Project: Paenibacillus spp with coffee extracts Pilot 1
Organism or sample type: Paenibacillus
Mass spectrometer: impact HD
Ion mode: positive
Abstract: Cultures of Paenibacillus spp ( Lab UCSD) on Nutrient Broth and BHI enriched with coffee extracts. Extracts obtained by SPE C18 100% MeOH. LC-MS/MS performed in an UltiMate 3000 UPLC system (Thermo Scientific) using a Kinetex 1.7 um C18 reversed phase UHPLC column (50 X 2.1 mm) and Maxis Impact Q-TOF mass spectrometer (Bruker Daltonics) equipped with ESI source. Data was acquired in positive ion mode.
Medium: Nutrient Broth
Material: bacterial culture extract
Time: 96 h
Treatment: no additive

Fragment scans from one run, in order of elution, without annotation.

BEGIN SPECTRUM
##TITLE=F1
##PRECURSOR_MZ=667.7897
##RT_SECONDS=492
m/z        Rel. Int.
117.0570   10
371.2328   5
409.2588   5
438.2791   6
447.2851   5
505.3318   6
519.2570   6
667.7891   1000
END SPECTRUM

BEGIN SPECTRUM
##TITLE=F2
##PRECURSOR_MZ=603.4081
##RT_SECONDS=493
m/z        Rel. Int.
99.0422    17
104.9555   30
157.0933   29
172.9534   35
175.0070   15
176.0439   14
186.9719   63
235.9711   13
268.9790   44
272.9432   12
519.2591   335
520.2618   82
589.3892   17
590.0624   13
600.0862   13
601.2960   14
601.5342   28
603.4074   1000
END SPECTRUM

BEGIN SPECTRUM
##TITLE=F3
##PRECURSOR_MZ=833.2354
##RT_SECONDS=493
m/z        Rel. Int.
173.0502   46
667.4525   83
667.7887   32
685.4384   1000
686.4410   475
686.8082   34
687.1392   36
687.4497   83
779.8634   36
784.2065   36
784.5363   46
791.2786   57
791.5314   66
809.2113   42
811.0612   72
811.3114   148
811.5605   111
811.8148   117
812.0670   54
812.3173   50
813.5427   35
833.2344   767
END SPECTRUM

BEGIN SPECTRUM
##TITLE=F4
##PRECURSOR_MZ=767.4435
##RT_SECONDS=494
m/z        Rel. Int.
102.0903   102
667.4564   41
667.7921   25
685.4374   1000
686.4418   517
686.8033   63
687.1381   85
687.4464   134
688.4507   28
706.1450   25
706.4796   42
706.8204   21
728.9805   21
729.2367   22
764.1855   31
764.5143   26
764.8531   112
765.1884   113
765.5177   104
765.7567   60
765.8512   50
END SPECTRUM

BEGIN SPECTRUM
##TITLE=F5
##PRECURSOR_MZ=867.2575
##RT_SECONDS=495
m/z        Rel. Int.
685.4404   84
687.1365   53
784.5327   46
784.8693   39
809.5438   42
811.0679   51
811.3083   68
811.5590   58
818.2207   52
818.5585   61
818.8890   44
822.3113   59
825.5684   120
825.8237   189
826.0703   254
826.3218   142
826.5771   97
847.5787   48
864.5988   146
865.1022   103
865.6127   149
867.2582   1000
END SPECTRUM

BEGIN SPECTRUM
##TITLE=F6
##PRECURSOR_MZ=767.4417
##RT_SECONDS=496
m/z        Rel. Int.
102.0900   79
685.4365   1000
686.4401   498
686.8030   36
687.1352   57
687.4470   117
688.4462   20
706.1521   36
706.4801   26
706.8164   26
729.2349   21
764.5261   20
764.8523   82
765.1870   112
765.5168   103
765.7615   63
765.8556   33
END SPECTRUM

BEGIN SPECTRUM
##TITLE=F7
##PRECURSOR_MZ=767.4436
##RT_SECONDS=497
m/z        Rel. Int.
102.0906   75
685.4380   1000
686.4412   496
686.8017   54
687.1360   43
687.4457   123
688.4484   23
706.1489   27
706.4831   48
706.8198   27
764.1811   21
764.8548   69
765.1865   90
765.5183   96
765.7610   48
765.8570   41
END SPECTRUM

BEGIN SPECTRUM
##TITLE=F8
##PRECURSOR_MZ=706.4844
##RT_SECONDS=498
m/z        Rel. Int.
495.2616   124
496.2665   23
551.3267   200
552.3295   92
607.3918   226
608.3920   109
663.4536   276
664.4569   110
665.4628   28
686.1319   58
686.4662   71
686.8026   473
687.1359   525
687.4716   236
687.8070   127
702.8170   22
703.4684   42
703.7205   66
703.9661   50
704.2148   36
704.4583   37
706.4846   1000
END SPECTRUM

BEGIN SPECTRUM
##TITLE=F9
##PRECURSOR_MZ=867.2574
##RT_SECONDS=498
m/z        Rel. Int.
685.4366   127
686.4380   41
686.7974   61
803.8806   34
811.0565   43
811.3141   57
811.5585   87
818.2267   66
818.5597   76
818.9023   59
823.0648   40
825.5717   97
825.8223   149
826.0764   196
826.3204   130
826.5760   84
827.5419   42
828.5601   34
864.6016   74
865.1025   78
865.6043   122
867.2564   1000
END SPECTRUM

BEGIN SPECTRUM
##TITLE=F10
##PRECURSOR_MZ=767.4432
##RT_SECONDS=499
m/z        Rel. Int.
102.0906   93
685.4382   1000
686.4415   513
686.8011   54
687.1356   57
687.4506   122
706.1492   57
706.4841   43
706.8145   43
764.8530   103
765.1866   93
765.5186   95
765.7590   60
765.8591   32
END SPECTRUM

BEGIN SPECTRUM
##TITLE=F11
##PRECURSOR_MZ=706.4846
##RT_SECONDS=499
m/z        Rel. Int.
495.2603   81
496.2639   32
551.3241   180
552.3308   70
607.3919   207
608.3959   86
609.3971   27
663.4545   211
664.4592   81
686.1273   53
686.4669   46
686.8027   464
687.1370   425
687.4698   215
687.8041   97
688.1389   58
703.1506   23
703.4708   59
703.7249   27
703.9689   42
704.2192   37
706.4846   1000
END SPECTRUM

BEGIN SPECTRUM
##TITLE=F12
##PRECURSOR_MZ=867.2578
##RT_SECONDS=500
m/z        Rel. Int.
685.4409   112
686.4495   52
687.1343   69
687.4731   55
811.0620   68
811.3156   65
811.5588   50
811.8145   62
818.5631   88
818.8978   50
825.5706   143
825.8219   221
826.0771   183
826.3250   129
826.5689   62
837.9129   54
843.2325   51
848.0876   59
864.5839   62
865.1038   97
865.6099   252
867.2574   1000
END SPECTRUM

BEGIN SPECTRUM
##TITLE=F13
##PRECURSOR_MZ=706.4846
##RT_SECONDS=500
m/z        Rel. Int.
117.0568   23
495.2629   106
496.2647   34
551.3267   171
552.3293   66
607.3920   197
608.3950   84
663.4535   209
664.4574   89
686.1317   19
686.4656   31
686.8022   417
687.1359   411
687.4727   248
687.8049   96
688.1393   40
702.8151   20
703.4765   35
703.7130   33
703.9648   36
704.8055   21
706.4842   1000
END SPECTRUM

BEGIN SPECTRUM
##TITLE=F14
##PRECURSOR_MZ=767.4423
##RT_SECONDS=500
m/z        Rel. Int.
102.0897   46
685.4370   1000
686.4415   499
686.7997   38
687.1399   47
687.4446   118
688.4423   25
706.1481   39
706.4838   57
706.8168   35
764.8483   57
765.1859   96
765.5195   60
765.7598   24
765.8607   25
END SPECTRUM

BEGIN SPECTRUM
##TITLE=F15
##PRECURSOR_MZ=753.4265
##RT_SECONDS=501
m/z        Rel. Int.
88.0723    51
685.4368   1000
686.4389   481
687.1359   23
687.4469   146
687.7935   21
688.4446   35
706.1524   59
706.4806   47
706.8202   31
750.1775   122
750.5110   139
750.8506   81
751.1782   60
751.5052   23
END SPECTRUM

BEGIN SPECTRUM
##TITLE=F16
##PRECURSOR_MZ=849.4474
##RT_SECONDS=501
m/z        Rel. Int.
104.9556   38
186.9692   42
685.4362   1000
686.4399   435
687.1351   24
687.4445   115
811.0600   43
811.3101   52
811.5624   70
811.8195   30
818.2239   22
818.5569   22
818.8973   23
825.8289   20
826.0710   26
847.5768   26
847.9078   24
END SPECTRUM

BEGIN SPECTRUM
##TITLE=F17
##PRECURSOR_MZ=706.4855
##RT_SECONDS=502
m/z        Rel. Int.
117.0584   11
186.0975   10
495.2639   85
496.2673   24
551.3272   127
552.3323   46
607.3915   138
608.3940   62
663.4531   148
664.4600   69
665.4561   12
686.1270   18
686.4629   14
686.8018   343
687.1370   282
687.4720   145
687.8033   89
688.1400   31
703.4681   25
703.9627   22
704.2209   18
706.4843   1000
END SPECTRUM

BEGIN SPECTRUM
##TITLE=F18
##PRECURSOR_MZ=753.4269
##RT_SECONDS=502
m/z        Rel. Int.
88.0721    68
685.4387   1000
686.4410   512
687.4449   112
688.4433   24
706.1479   30
706.4881   28
750.1736   84
750.5081   91
750.8466   77
751.1785   32
751.5121   21
END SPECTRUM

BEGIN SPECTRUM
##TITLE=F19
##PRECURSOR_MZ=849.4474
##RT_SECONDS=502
m/z        Rel. Int.
104.9546   25
186.9701   36
685.4377   1000
686.4406   468
687.4459   131
811.0588   30
811.3123   56
811.5656   50
811.8117   27
812.0699   21
END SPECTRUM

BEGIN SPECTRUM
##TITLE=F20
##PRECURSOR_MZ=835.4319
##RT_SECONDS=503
m/z        Rel. Int.
685.4372   1000
686.4425   467
687.4476   106
811.3122   34
811.5648   35
811.8179   32
832.9003   57
833.2315   81
833.5683   49
833.9141   20
END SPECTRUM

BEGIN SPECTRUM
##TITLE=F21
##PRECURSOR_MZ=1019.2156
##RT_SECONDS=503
m/z        Rel. Int.
117.0557   16
157.0904   13
186.1026   12
186.9689   16
685.4333   28
686.8015   12
795.5381   12
900.9332   15
901.2841   19
901.6163   19
923.1340   18
934.9667   16
935.6371   21
949.9740   12
951.6516   12
964.3338   20
964.6600   16
964.9965   21
969.3248   13
989.6863   12
1017.7061  47
1019.2162  1000
END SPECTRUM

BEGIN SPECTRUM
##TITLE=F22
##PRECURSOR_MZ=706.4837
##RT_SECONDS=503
m/z        Rel. Int.
186.0984   13
389.2412   12
447.2905   10
495.2617   54
496.2638   15
551.3248   94
552.3277   37
607.3909   119
608.3922   48
609.3959   12
663.4540   128
664.4571   51
665.4631   10
686.1246   11
686.8020   248
687.1363   252
687.4708   118
687.8013   68
688.1395   23
688.4684   10
702.8126   16
706.4830   1000
END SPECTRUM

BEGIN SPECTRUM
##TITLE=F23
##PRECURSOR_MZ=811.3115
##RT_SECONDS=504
m/z        Rel. Int.
409.2563   42
438.2812   44
493.3210   51
532.0198   36
670.4600   42
685.4336   74
686.8003   62
687.1361   93
687.4672   76
750.1788   52
750.5126   38
750.8491   39
766.0209   38
769.2629   43
769.5173   49
791.2821   39
791.5340   59
808.2191   41
808.5355   68
808.8827   81
809.5421   44
811.3101   1000
END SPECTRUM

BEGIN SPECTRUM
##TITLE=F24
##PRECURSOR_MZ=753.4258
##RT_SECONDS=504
m/z        Rel. Int.
88.0723    57
685.4363   1000
686.4396   469
686.7993   26
687.1348   25
687.4471   134
688.4544   23
706.1495   53
706.4844   42
706.8135   27
749.8409   26
750.1744   108
750.5122   108
750.8437   66
751.1826   32
751.5120   21
END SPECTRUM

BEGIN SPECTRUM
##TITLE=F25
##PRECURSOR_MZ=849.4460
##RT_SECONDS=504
m/z        Rel. Int.
104.9549   50
186.9703   38
685.4363   1000
686.4405   425
686.8083   23
687.4431   117
688.4475   21
811.0604   34
811.3101   70
811.5615   41
811.8138   38
825.8279   33
826.0764   22
847.5767   25
847.8352   36
847.9053   21
END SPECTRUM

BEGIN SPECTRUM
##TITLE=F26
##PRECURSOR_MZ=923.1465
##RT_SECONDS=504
m/z        Rel. Int.
157.0927   38
257.0826   25
685.4351   26
686.4418   17
687.1250   22
837.5705   15
866.9277   39
867.2498   36
867.5895   49
867.9323   28
868.2527   16
871.9261   17
900.9454   41
901.2819   55
901.6152   42
901.9529   19
920.2906   65
920.6295   77
920.9670   62
921.2986   48
921.6299   28
923.1439   1000
END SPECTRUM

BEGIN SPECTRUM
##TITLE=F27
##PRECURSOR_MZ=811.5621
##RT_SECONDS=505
m/z        Rel. Int.
409.2563   33
467.3041   36
473.9774   32
525.3467   39
685.4366   40
686.8057   54
687.1326   52
687.4738   61
706.1527   54
706.4802   51
728.4950   33
750.1725   47
750.5099   48
769.2615   60
769.5176   35
791.2795   37
791.7806   35
808.2043   33
808.5431   54
808.8811   57
809.5576   33
811.5614   1000
END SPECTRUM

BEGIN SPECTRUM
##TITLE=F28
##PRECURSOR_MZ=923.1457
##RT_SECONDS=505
m/z        Rel. Int.
99.0410    15
157.0922   36
257.0814   13
685.4423   30
686.4451   21
866.9214   36
867.2543   59
867.5916   34
867.9286   21
868.2618   13
872.5925   15
900.9406   33
901.2853   43
901.6188   44
901.9493   34
902.2817   17
920.2901   57
920.6271   91
920.9568   91
921.3001   72
921.6227   35
923.1445   1000
END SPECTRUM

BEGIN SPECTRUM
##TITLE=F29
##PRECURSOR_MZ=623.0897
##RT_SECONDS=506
m/z        Rel. Int.
148.8951   14
157.0930   33
196.9678   12
371.2327   25
539.9986   54
558.0095   14
621.4172   37
623.0894   1000
END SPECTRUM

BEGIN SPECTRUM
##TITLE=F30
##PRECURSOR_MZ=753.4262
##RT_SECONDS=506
m/z        Rel. Int.
88.0718    57
685.4368   1000
686.4408   449
686.8052   35
687.1329   38
687.4466   129
688.4415   28
705.8082   25
706.1494   57
706.4831   73
706.8154   37
707.1504   23
750.1777   127
750.5094   145
750.8448   94
751.1777   38
END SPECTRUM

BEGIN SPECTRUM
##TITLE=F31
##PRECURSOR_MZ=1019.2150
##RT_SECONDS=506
m/z        Rel. Int.
117.0561   15
157.0724   18
685.4439   13
686.7983   12
706.1486   12
852.2380   13
901.2803   19
901.6141   16
901.9503   12
915.9641   15
920.9726   19
922.6411   24
923.1343   22
924.1470   22
934.9536   18
935.6358   14
964.3199   12
964.9879   16
999.0166   13
1016.7297  14
1017.6999  32
1019.2141  1000
END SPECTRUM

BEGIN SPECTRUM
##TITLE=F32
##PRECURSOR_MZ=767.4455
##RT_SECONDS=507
m/z        Rel. Int.
102.0907   70
685.4390   1000
686.4431   475
686.8051   51
687.1365   46
687.4488   116
688.4489   21
706.1492   92
706.4837   97
706.8176   50
707.1542   29
764.8531   52
765.1867   41
765.5222   43
END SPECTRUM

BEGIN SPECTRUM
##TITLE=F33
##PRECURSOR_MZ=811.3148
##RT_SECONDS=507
m/z        Rel. Int.
554.3748   32
686.8030   37
687.1348   77
687.4706   38
706.1516   56
706.4816   31
750.1729   42
750.5118   75
755.1827   34
769.2623   40
769.5082   31
769.7632   34
789.2049   36
791.2772   45
791.7827   34
795.5529   31
808.2157   38
808.5495   104
808.8904   47
809.2220   33
809.5646   36
811.3135   1000
END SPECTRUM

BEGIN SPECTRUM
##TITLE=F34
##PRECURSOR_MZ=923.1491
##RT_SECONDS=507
m/z        Rel. Int.
99.0423    17
157.0932   19
177.0924   15
257.0829   19
685.4358   47
687.1381   15
866.9235   25
867.2576   44
867.5888   34
867.9291   26
871.5901   17
871.9365   17
900.9436   31
901.2781   40
901.6107   35
901.9539   19
920.3000   71
920.6313   100
920.9599   109
921.3014   51
921.6322   37
923.1480   1000
END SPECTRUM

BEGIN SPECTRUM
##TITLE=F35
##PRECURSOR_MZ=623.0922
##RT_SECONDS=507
m/z        Rel. Int.
104.9552   15
157.0950   22
186.9725   23
206.1180   23
475.9969   14
477.9883   17
540.0027   37
609.0840   14
620.4404   15
621.4146   25
621.5100   14
623.0901   1000
END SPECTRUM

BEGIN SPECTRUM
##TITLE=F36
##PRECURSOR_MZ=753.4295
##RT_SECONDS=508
m/z        Rel. Int.
88.0722    91
685.4382   1000
686.4421   481
686.8047   36
687.1365   24
687.4459   124
705.8171   33
706.1450   85
706.4890   68
706.8165   39
707.1585   23
707.4818   21
750.1784   122
750.5141   124
750.8475   93
751.1865   45
751.5109   32
END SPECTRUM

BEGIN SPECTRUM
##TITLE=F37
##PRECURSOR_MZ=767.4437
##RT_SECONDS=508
m/z        Rel. Int.
102.0904   76
685.4379   1000
686.4420   465
686.8011   44
687.1395   43
687.4485   130
706.1509   161
706.4846   139
706.8182   89
707.1596   38
707.4930   21
764.1825   25
764.5165   21
764.8503   52
765.1873   42
765.5233   34
END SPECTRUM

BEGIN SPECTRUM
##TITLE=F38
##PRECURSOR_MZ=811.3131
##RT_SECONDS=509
m/z        Rel. Int.
438.2824   38
670.4440   41
685.4334   36
687.1322   76
706.1465   43
706.4848   54
706.8168   37
750.5149   59
754.8489   43
769.0253   43
769.2634   64
769.5176   68
789.2186   45
791.0237   36
791.2713   42
791.5256   64
794.7738   37
808.2131   78
808.5482   103
808.8881   55
809.2107   36
811.3110   1000
END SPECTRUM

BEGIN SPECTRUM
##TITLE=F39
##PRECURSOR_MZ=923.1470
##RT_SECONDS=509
m/z        Rel. Int.
157.0927   37
177.0920   16
186.9725   23
685.4391   35
686.7964   23
687.1326   16
687.4590   23
706.4794   22
811.8101   17
867.2554   37
867.5861   17
871.9343   24
872.2598   21
900.9528   19
901.2863   52
901.6215   74
920.2941   118
920.6305   174
920.9650   115
921.3025   119
921.6340   72
923.1466   1000
END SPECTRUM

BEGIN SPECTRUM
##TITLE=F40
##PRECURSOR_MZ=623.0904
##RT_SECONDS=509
m/z        Rel. Int.
104.9543   35
157.0938   23
176.0476   16
186.9694   21
196.9702   26
477.9944   22
540.0023   51
620.4073   20
621.4146   52
623.0880   1000
END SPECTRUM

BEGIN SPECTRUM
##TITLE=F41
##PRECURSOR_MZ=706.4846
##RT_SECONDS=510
m/z        Rel. Int.
117.0565   12
389.2430   7
438.2817   7
447.2882   7
495.2580   17
496.2672   8
496.3235   5
505.3312   5
551.3255   33
552.3327   11
607.3915   27
608.3937   16
663.4540   35
664.4601   12
686.8025   110
687.1370   108
687.4714   45
687.8046   24
688.1388   12
703.4349   8
704.4382   7
706.4844   1000
END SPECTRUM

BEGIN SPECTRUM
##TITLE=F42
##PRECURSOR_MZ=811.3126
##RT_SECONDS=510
m/z        Rel. Int.
380.2346   35
473.9730   36
583.3992   35
686.8003   40
687.1378   79
687.4676   43
706.1514   57
706.4847   70
706.8211   56
750.5100   44
754.8463   38
769.0130   52
769.2679   85
769.5194   53
789.2077   44
791.5327   38
808.2191   70
808.5486   70
808.8849   51
809.2120   49
809.5403   46
811.3103   1000
END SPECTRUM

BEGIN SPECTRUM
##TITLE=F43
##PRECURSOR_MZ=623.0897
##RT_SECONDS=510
m/z        Rel. Int.
104.9567   22
157.0931   39
172.9509   27
176.0418   24
186.9687   33
415.9568   18
475.9872   21
540.0025   34
559.5245   20
609.0491   19
621.4105   45
623.0910   1000
END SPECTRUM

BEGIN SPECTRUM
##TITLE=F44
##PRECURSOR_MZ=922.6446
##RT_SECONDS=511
m/z        Rel. Int.
157.0932   37
215.1399   22
257.0825   24
706.4756   28
811.3072   21
811.8177   24
825.8148   21
862.5834   22
867.2538   34
867.5998   38
867.9303   27
871.9216   27
872.2631   27
900.9551   37
901.2752   56
901.6144   55
901.9554   25
920.2947   172
920.6299   286
920.7285   25
920.9645   256
922.6443   1000
END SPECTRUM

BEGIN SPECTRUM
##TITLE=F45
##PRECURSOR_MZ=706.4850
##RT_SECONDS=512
m/z        Rel. Int.
117.0570   7
186.0991   7
389.2436   8
409.7595   7
438.2831   9
447.2886   8
467.3035   6
495.2631   12
525.3466   8
551.3280   22
552.3340   8
607.3900   19
608.3954   7
663.4570   25
664.4594   10
686.8030   75
687.1373   60
687.4700   37
687.8019   16
688.1413   6
703.4373   8
706.4843   1000
END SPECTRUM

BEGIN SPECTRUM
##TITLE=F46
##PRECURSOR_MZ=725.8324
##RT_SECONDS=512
m/z        Rel. Int.
685.4377   1000
686.4412   477
687.4445   97
706.1505   82
706.4853   73
706.8214   43
707.1516   23
725.8312   181
END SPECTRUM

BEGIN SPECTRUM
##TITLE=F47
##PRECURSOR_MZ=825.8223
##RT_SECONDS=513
m/z        Rel. Int.
706.1523   199
706.8206   136
769.5243   116
769.8627   133
780.0234   117
780.2661   188
805.7880   114
811.0620   315
811.3091   440
811.5609   497
811.8088   258
812.0617   128
822.0648   153
822.3198   243
822.5682   311
822.8240   196
822.8975   282
823.0774   150
823.2325   283
823.5591   279
823.8951   177
825.8226   1000
END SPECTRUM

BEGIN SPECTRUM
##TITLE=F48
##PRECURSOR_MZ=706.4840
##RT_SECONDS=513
m/z        Rel. Int.
117.0564   9
175.1048   9
233.1534   6
389.2415   8
409.7604   6
438.2771   8
447.2845   8
467.3041   7
495.2643   10
496.3276   7
551.3253   14
552.3307   6
607.3912   16
608.3937   6
663.4528   14
664.4539   6
686.8028   40
687.1359   39
687.4715   18
687.8071   10
703.4316   9
706.4842   1000
END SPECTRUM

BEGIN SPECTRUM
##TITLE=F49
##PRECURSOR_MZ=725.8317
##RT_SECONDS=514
m/z        Rel. Int.
685.4367   1000
686.4412   464
687.4424   100
706.1498   104
706.4848   89
706.8175   58
707.1525   33
725.8318   273
END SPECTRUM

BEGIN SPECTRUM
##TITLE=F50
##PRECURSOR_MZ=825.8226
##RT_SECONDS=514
m/z        Rel. Int.
686.4374   109
706.1471   113
706.4839   152
706.8183   132
769.5210   143
769.8531   160
780.2765   124
780.5184   115
811.0595   294
811.3117   460
811.5636   465
811.8156   211
812.0573   121
822.0647   117
822.3161   273
822.5659   232
822.8269   147
822.8946   249
823.2286   299
823.5623   302
823.8939   170
825.8226   1000
END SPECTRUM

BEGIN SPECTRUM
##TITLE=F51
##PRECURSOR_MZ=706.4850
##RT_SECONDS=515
m/z        Rel. Int.
117.0565   11
175.1075   6
186.0992   5
313.1849   5
389.2422   7
438.2812   9
447.2852   6
467.3044   7
496.3235   6
505.3265   5
525.3512   6
551.3293   10
607.3940   11
663.4528   14
679.4633   6
686.8030   27
687.1392   25
687.4717   15
687.8101   5
703.4283   6
706.4852   1000
END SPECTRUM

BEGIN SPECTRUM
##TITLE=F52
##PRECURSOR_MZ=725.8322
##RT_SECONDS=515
m/z        Rel. Int.
685.4377   1000
686.4410   468
687.4452   100
706.1505   126
706.4837   136
706.8190   77
707.1534   40
707.4815   27
725.8317   402
END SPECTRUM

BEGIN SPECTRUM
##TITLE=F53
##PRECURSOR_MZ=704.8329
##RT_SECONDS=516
m/z        Rel. Int.
117.0565   376
175.1061   453
186.0983   497
313.1828   378
351.2149   494
380.2360   385
389.2399   653
409.2580   548
438.2793   585
447.2867   700
467.3022   706
496.3246   535
505.3347   415
551.3279   506
607.3903   971
621.4122   358
663.4524   990
686.8008   1000
687.1372   821
687.4709   461
701.4803   393
702.1443   537
END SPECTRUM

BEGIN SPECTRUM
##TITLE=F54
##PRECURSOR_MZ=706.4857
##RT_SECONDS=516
m/z        Rel. Int.
117.0557   7
380.2375   6
389.2423   7
409.2583   8
438.2806   9
447.2863   7
467.3084   8
496.3255   7
505.3333   6
551.3267   9
607.3907   8
663.4535   10
664.4567   6
679.4628   5
686.8054   11
687.1373   9
687.4703   11
703.4331   9
706.4855   1000
END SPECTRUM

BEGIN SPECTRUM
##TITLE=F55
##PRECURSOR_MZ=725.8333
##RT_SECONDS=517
m/z        Rel. Int.
685.4380   1000
686.4417   469
687.4448   125
706.1514   187
706.4850   166
706.8192   92
707.1548   50
725.8326   548
END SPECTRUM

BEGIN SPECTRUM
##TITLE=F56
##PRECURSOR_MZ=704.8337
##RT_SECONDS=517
m/z        Rel. Int.
117.0563   743
175.1077   808
371.2301   601
380.2364   727
389.2426   1000
409.2581   669
438.2827   815
447.2827   892
467.3057   674
496.3256   712
505.3328   577
525.3447   982
551.3270   689
559.5170   641
607.3869   610
663.4550   813
679.4589   621
686.8030   754
687.1357   590
687.4664   785
701.4745   855
701.8113   784
END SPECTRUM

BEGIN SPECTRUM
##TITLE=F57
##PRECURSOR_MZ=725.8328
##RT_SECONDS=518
m/z        Rel. Int.
685.4373   1000
686.4408   474
687.4453   108
706.1496   193
706.4835   189
706.8169   115
707.1537   61
725.8321   688
END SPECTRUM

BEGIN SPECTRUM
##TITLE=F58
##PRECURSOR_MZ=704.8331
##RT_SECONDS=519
m/z        Rel. Int.
117.0569   724
157.0733   686
175.1057   934
186.0998   686
313.1850   602
342.2084   549
380.2377   810
389.2409   729
409.2579   966
438.2833   854
447.2869   864
467.3046   883
496.3225   709
505.3293   561
551.3264   733
559.5131   597
607.3909   1000
621.4216   684
663.4529   846
679.4610   772
687.1321   552
702.1439   573
END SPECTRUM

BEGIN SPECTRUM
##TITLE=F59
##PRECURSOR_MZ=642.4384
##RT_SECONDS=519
m/z        Rel. Int.
104.9556   18
157.0945   47
176.0404   17
186.9724   27
228.9658   16
400.9867   17
429.2780   18
559.5162   222
560.5219   97
561.5186   21
577.4810   52
578.4836   17
628.4138   16
639.4087   32
642.4355   1000
END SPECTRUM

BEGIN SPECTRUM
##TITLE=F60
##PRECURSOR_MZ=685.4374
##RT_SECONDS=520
m/z        Rel. Int.
519.2581   5
685.4363   1000
END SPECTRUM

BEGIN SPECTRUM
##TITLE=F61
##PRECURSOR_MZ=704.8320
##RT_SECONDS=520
m/z        Rel. Int.
175.1083   406
313.1846   439
380.2334   397
380.7333   409
389.2420   625
409.2604   661
438.2802   1000
438.7811   452
447.2868   798
467.3033   599
496.3204   461
505.3316   580
525.3472   482
551.3239   536
554.3663   396
554.8701   381
607.3877   613
663.4573   652
679.4576   556
686.8025   423
701.4797   493
701.8134   387
END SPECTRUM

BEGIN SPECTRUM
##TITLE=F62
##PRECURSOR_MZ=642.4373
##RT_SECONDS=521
m/z        Rel. Int.
104.9514   15
157.0914   13
186.9701   25
206.1182   23
235.1424   13
371.2299   12
559.5152   121
560.5184   54
577.4789   44
578.4811   29
628.4166   12
639.4033   24
640.4092   14
642.4366   1000
END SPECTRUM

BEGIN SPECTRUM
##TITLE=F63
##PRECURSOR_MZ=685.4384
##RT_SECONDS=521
m/z        Rel. Int.
685.4376   1000
END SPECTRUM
